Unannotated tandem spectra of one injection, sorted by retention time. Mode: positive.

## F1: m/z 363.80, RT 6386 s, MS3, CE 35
273.7811  7,
291.8890  4,
318.8243  100,
319.8046  93,
320.7500  3,
336.8301  2

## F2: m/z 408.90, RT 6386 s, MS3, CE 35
318.8290  100

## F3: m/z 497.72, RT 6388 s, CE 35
284.0717  15,
367.1295  47,
407.8820  54,
409.8719  11,
422.9612  16,
426.1311  15,
453.3210  67,
456.8323  9,
458.8877  54,
460.7921  8,
461.9109  26,
466.5591  100,
470.0417  8,
476.3934  49,
477.3521  25,
479.7162  81,
484.1817  56,
489.0350  100

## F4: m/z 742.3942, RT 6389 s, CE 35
284.3304  16,
397.4060  43,
399.2303  9,
450.3109  46,
466.7258  21,
478.4744  26,
480.4703  28,
496.1409  100,
567.0352  35,
595.4589  78,
601.4885  4,
613.7918  29,
643.2035  50,
651.7029  57,
667.5787  76,
668.8372  4,
683.0965  28,
697.1763  9,
705.6826  27,
714.7934  22,
724.7076  4

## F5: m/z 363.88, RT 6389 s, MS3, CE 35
273.8671  10,
291.7807  6,
318.8259  97,
319.9354  100

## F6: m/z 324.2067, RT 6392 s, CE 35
268.1969  100

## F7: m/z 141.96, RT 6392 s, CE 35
97.7930  100

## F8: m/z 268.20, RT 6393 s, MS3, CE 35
212.1095  100,
252.1422  2

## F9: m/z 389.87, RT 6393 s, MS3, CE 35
283.7770  41,
284.7628  6,
301.8045  23,
345.8479  100,
346.9462  5,
361.9694  10

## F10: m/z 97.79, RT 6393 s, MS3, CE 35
56.6951  100

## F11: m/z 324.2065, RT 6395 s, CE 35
212.2422  2,
268.2051  100,
315.2853  2

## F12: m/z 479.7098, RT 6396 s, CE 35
389.7338  100,
407.7196  40,
435.2121  73,
436.0174  29,
443.1925  16,
458.9819  6,
459.9922  16,
464.7331  24

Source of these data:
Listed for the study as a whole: food metagenome, blank sample
Acquired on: LTQ-FT (Thermo Fisher Scientific)
Sample: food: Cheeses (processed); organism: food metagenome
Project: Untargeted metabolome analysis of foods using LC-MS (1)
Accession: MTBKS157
